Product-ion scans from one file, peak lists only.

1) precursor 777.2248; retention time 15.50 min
615.171[100],616.174[34],617.179[9],777.224[9],163.040[7]
